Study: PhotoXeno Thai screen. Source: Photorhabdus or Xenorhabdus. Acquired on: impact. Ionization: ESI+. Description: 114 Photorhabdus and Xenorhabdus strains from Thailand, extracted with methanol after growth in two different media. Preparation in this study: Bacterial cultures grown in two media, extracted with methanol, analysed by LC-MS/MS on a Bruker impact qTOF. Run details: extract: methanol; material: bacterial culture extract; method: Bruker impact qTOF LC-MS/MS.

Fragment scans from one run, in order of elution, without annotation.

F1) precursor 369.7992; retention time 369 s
strong (>30%): 100.111 128.106 156.101
medium (5-30%): 101.114 112.086 199.180 224.164 239.187 241.192 258.229 354.275 368.291 369.802
weak (<5%): 227.175

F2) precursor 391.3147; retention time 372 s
strong (>30%): 100.111 227.175 283.718 347.268
medium (5-30%): 101.114 114.090 128.106 129.102 142.086 156.101 185.165 196.133 199.180 202.192 210.149 213.160 216.207 220.168 234.184 241.191 284.219 290.726 326.244 340.260 347.770 354.274 368.290
weak (<5%): 341.262

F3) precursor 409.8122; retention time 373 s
strong (>30%): 100.111 156.101 340.259 354.275
medium (5-30%): 101.114 112.086 114.090 128.106 142.086 185.165 210.149 213.160 224.164 225.171 227.175 234.183 269.186 297.733 298.235 341.263 354.777 355.278 368.291
weak (<5%): 157.105 199.180 241.191 255.206

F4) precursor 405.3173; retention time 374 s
strong (>30%): 100.111 112.086 114.090 128.106 142.086 156.101 326.244 340.259 354.275
medium (5-30%): 95.059 185.165 199.181 210.149 213.160 224.164 225.171 227.175 234.183 239.187 241.191 269.186 283.718 284.219 290.725 297.733 327.247 341.262 347.267 347.769 368.291
weak (<5%): 101.114 255.170 298.235 354.777

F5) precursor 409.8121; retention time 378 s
strong (>30%): 100.111 156.101 340.259 354.275
medium (5-30%): 101.114 112.086 114.090 128.106 142.086 185.165 199.180 210.149 213.160 225.171 227.175 234.183 239.187 241.191 269.186 290.725 297.733 341.262 354.777 355.278 368.291
weak (<5%): 291.227 326.244 409.815

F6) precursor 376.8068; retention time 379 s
strong (>30%): 100.111
medium (5-30%): 101.114 128.106 156.101 213.196 241.192 258.229 368.291 376.810

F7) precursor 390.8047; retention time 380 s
strong (>30%): 100.111 128.106 156.101 227.176 283.718
medium (5-30%): 101.114 114.091 129.103 142.085 196.133 199.181 210.149 216.207 241.192 284.219 290.726 300.240 326.244 340.260 341.263 347.267 347.769 354.275 390.808

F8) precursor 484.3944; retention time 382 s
strong (>30%): 100.111 128.106 129.101 156.101
medium (5-30%): 104.052 114.091 124.080 133.086 142.086 144.077 147.111 185.165 199.181 210.149 220.085 221.095 226.216 227.178 241.189 255.170 275.208 283.199 326.243 340.260 354.275 385.293 444.822 481.929 482.260
weak (<5%): 101.114 138.032 139.032 140.105 205.102 224.164

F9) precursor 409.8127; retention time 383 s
strong (>30%): 100.111 112.086 128.106 142.086 156.101 227.175 290.725 340.259 354.275
medium (5-30%): 101.114 114.090 185.165 199.180 210.149 213.160 224.164 234.183 239.187 241.191 269.186 283.202 291.227 326.244 341.263 354.777 355.279 368.291 409.815
weak (<5%): 95.059 143.089 157.105 225.170 297.734 327.247

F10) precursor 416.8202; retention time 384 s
strong (>30%): 100.111
medium (5-30%): 101.114 112.086 128.106 142.086 156.101 199.180 224.164 225.171 227.175 241.191 304.741 354.275 355.278 361.283 361.785
weak (<5%): 114.090 305.243 368.291

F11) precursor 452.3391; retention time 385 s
strong (>30%): 100.111 142.086 326.244 340.259 396.802
medium (5-30%): 112.086 114.090 128.106 143.089 156.101 185.165 196.133 210.149 213.160 220.167 225.171 227.175 239.187 255.170 269.186 276.710 277.211 283.718 284.219 327.247 333.252 340.761 341.263 346.265 354.275 397.303 439.327
weak (<5%): 241.191 355.278 397.805 452.342

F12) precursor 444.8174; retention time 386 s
strong (>30%): 100.111 129.101 142.085 220.168 227.175 276.710 283.718 326.244 340.260 340.762 441.842 442.343 444.820
medium (5-30%): 114.090 128.106 156.101 185.164 196.133 202.191 210.148 213.160 257.197 275.208 284.219 327.247 333.253 341.262 354.275 396.802 397.305 432.838 433.337 435.842 436.342 439.326 442.845

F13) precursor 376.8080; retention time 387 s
strong (>30%): 100.111 128.106 129.102
medium (5-30%): 101.112 114.090 130.085 142.086 147.112 156.101 213.196 220.087 241.193 243.181 257.198 258.229 275.207 290.898 291.232 322.745 368.292 376.809
weak (<5%): 284.895 322.231 369.288

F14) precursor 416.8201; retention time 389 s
strong (>30%): 100.111 156.101
medium (5-30%): 101.114 112.086 128.106 142.086 185.165 199.180 213.160 224.164 225.170 227.175 234.183 239.186 241.191 255.207 283.201 297.733 298.235 304.741 340.259 341.263 354.275 361.283 361.785 382.306
weak (<5%): 157.105 368.291 416.823

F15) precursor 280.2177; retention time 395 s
strong (>30%): 220.088
medium (5-30%): 95.084 109.100 123.116 126.091 129.101 192.093 203.085 205.101 221.092 235.112 257.197 263.106 275.207
weak (<5%): 97.100 243.180 280.220

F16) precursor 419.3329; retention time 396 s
strong (>30%): 100.111 128.106 156.101 340.259
medium (5-30%): 101.114 112.086 114.090 142.085 157.105 185.164 199.180 210.149 213.160 224.164 227.175 234.183 239.186 241.191 269.186 283.201 297.733 298.234 341.262 354.275 361.283 361.785 368.290 419.336
weak (<5%): 129.109 355.278 371.313

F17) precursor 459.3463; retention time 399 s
strong (>30%): 100.111 142.086 156.101 227.175 283.718 326.244 340.259 347.267 354.275 403.809
medium (5-30%): 112.086 114.090 128.106 185.165 196.133 210.149 213.159 220.167 225.171 239.187 241.191 255.170 269.186 276.710 284.219 290.725 327.247 340.761 341.262 347.769 355.278 368.290 404.311 404.812 439.327 453.343

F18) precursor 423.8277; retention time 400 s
strong (>30%): 100.111 156.101
medium (5-30%): 101.114 112.086 128.106 224.164 227.175 239.187 241.191 304.741 305.243 354.275 355.278 368.291 368.792
weak (<5%): 199.180 255.207 283.202 382.306 423.830

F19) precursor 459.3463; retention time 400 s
strong (>30%): 100.111 142.086 227.175 326.244 340.259 403.809
medium (5-30%): 112.086 114.090 128.106 143.089 156.101 185.165 196.133 210.149 213.160 220.167 225.171 239.187 241.191 255.170 269.186 276.710 283.717 284.219 290.725 327.247 340.761 341.262 347.267 347.769 354.275 368.291 404.311 404.812 439.327 453.343

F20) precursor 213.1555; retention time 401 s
strong (>30%): 114.090 129.101
medium (5-30%): 95.084 98.058 101.106 112.075 127.085 130.086 134.083 137.016 140.047 147.111 152.039 154.073 164.106 167.063 191.118 209.130 211.143
weak (<5%): 97.075 107.084 125.069 130.065 130.103 138.127 195.149 208.146

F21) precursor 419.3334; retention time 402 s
strong (>30%): 100.111 156.101
medium (5-30%): 112.086 114.090 128.106 142.086 199.180 224.164 227.175 239.187 241.191 283.201 297.733 304.741 340.259 354.275 368.291 368.792
weak (<5%): 101.114 255.206 361.283 382.307 405.960

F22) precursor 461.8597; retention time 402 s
strong (>30%): 100.111 142.086 227.175 326.244 340.259 403.809
medium (5-30%): 112.086 114.090 128.106 143.089 156.101 185.165 196.133 199.181 210.149 213.160 220.168 225.171 239.186 241.191 255.170 269.186 276.710 283.717 284.219 290.725 327.246 340.761 341.262 347.268 347.769 354.275 404.310 404.812 439.327 453.343

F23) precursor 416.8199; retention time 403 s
strong (>30%): 100.111 128.106 142.086 156.101 340.259 354.275 405.960
medium (5-30%): 101.114 112.086 114.091 129.102 157.105 199.181 210.148 213.159 224.164 227.175 234.183 239.186 241.191 258.229 269.186 283.201 297.733 298.235 326.243 341.263 355.278 361.283 361.785 368.291 385.328 399.955 400.953 406.294 411.856

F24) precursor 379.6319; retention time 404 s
strong (>30%): 100.111 129.102 373.964 374.296
medium (5-30%): 128.105 134.025 147.113 156.102 241.194 257.197 294.891 295.227 297.733 303.098 325.907 326.241 335.910 336.104 336.235 340.319 341.913 363.256 364.099 367.956 368.288 372.251 376.780 377.279

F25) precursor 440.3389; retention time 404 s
strong (>30%): 100.111 128.106 142.086 156.101 340.259
medium (5-30%): 101.114 114.090 129.103 157.104 185.164 199.180 210.148 213.160 224.165 227.175 241.192 269.186 283.202 300.241 326.243 334.266 341.262 354.274 355.279 368.291 413.323 425.962 426.296 427.339 440.341
weak (<5%): 214.162 327.252 334.765

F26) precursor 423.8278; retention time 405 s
strong (>30%): 100.111 128.106 156.101 354.275
medium (5-30%): 101.114 112.086 157.105 199.180 224.164 227.175 239.187 241.191 255.207 283.202 304.741 305.243 355.278 368.291 368.792 382.306
weak (<5%): 423.831

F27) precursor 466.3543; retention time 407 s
strong (>30%): 100.111 142.086 156.101 340.259 354.275 410.817
medium (5-30%): 101.114 112.086 114.090 128.106 133.085 185.165 199.180 210.149 213.160 224.165 225.171 227.175 234.183 239.186 241.191 269.186 283.201 283.718 290.726 291.227 297.733 326.244 341.263 347.268 354.777 355.278 368.291 411.319 453.343
weak (<5%): 347.769

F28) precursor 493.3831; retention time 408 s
strong (>30%): 100.111 102.066 124.080 128.106 129.102 133.085 147.112 156.101 177.112
medium (5-30%): 114.090 130.085 142.086 144.044 144.076 146.094 151.059 155.098 160.046 166.091 175.055 188.104 190.052 196.133 227.175 241.190 254.210 282.206 326.243 328.194 340.259 354.276 428.311 441.840 448.850 449.351 490.019

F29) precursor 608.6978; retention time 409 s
strong (>30%): 448.849 449.351
medium (5-30%): 124.079 133.085 146.093 177.112 326.242 340.259 341.263 354.275 410.818 441.842 442.340 449.853 466.358 467.360 487.295
weak (<5%): 374.210 439.327 439.846

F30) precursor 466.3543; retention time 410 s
strong (>30%): 100.111 142.086 156.101 227.175 340.259 347.268 354.275 410.817
medium (5-30%): 101.114 112.086 114.090 128.106 185.165 199.180 210.149 213.160 224.164 225.171 234.183 239.186 241.191 269.186 283.718 284.219 290.726 291.227 326.244 341.262 347.769 354.777 355.278 368.290 411.319 411.820 453.343 466.356

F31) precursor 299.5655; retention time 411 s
strong (>30%): 129.101
medium (5-30%): 95.084 101.106 109.100 130.085 130.104 147.113 240.170 257.197 258.193 266.202 266.704 274.877 275.208 276.210 280.881 293.900
weak (<5%): 119.085 123.115 133.100 270.206 285.887

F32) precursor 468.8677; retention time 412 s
strong (>30%): 100.111 142.086 156.101 227.175 340.259 347.267 354.275 410.817
medium (5-30%): 101.114 112.086 114.090 128.106 185.165 199.180 210.149 213.160 224.164 225.171 234.183 239.186 241.191 255.170 269.186 283.718 284.218 290.725 291.227 326.244 341.262 347.769 355.278 368.291 411.318 411.820 453.343 467.359

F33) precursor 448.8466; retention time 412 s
strong (>30%): 100.111 128.106 156.101 340.260
medium (5-30%): 101.114 114.090 129.103 142.086 157.105 185.165 199.181 213.160 227.175 283.201 300.240 341.267 354.275 368.290 382.306 427.340 448.850
weak (<5%): 255.206 439.844

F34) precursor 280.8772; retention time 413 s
strong (>30%): 220.088
medium (5-30%): 95.084 129.102 192.093 203.085 205.100 221.092 235.111 257.197 263.107 275.209
weak (<5%): 115.085 243.181

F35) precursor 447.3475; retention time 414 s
strong (>30%): 100.111 128.106 156.102 340.260
medium (5-30%): 101.114 114.091 129.103 142.086 157.105 185.165 199.180 213.160 227.176 283.203 300.239 341.268 354.275 368.291 382.306 427.339 447.349
weak (<5%): 224.164 241.191 255.207 355.275

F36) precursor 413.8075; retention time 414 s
strong (>30%): 100.111 129.102 156.101
medium (5-30%): 101.113 114.090 128.106 131.118 133.085 142.086 157.105 196.134 199.181 210.149 220.088 224.165 227.176 234.184 241.165 241.189 248.199 255.182 275.208 283.718 297.734 311.749 326.243 340.259 341.262 347.267 354.274 368.290 375.298 378.282 382.304 388.303 397.274

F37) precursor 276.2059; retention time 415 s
strong (>30%): 129.101 144.044 220.088
medium (5-30%): 95.084 109.100 111.984 115.086 129.995 130.085 145.047 147.112 192.094 203.085 205.100 235.111 243.181 257.199 259.195 263.107 273.032 276.209
weak (<5%): 97.099 101.106 105.069 130.105 226.155 270.207

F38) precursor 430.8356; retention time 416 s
strong (>30%): 100.111 156.101
medium (5-30%): 101.114 112.086 128.106 213.196 224.164 239.187 241.191 248.199 283.202 311.749 312.251 368.291 375.299 375.800 382.306
weak (<5%): 255.207 354.275 369.294 430.838

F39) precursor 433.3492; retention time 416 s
strong (>30%): 100.111 156.101
medium (5-30%): 101.114 112.086 128.106 224.164 239.186 241.191 248.199 283.202 311.749 312.251 354.275 368.290 375.298 375.800 382.306
weak (<5%): 213.196 369.294

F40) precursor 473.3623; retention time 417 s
strong (>30%): 100.111 156.101 340.259 354.275
medium (5-30%): 101.114 112.086 114.091 128.106 142.086 185.165 199.181 210.149 213.159 224.164 225.171 227.175 234.183 239.186 241.191 255.207 269.186 283.201 290.726 297.733 298.235 326.244 341.263 354.777 355.278 361.283 361.785 368.291 382.306 417.825 418.326 467.359
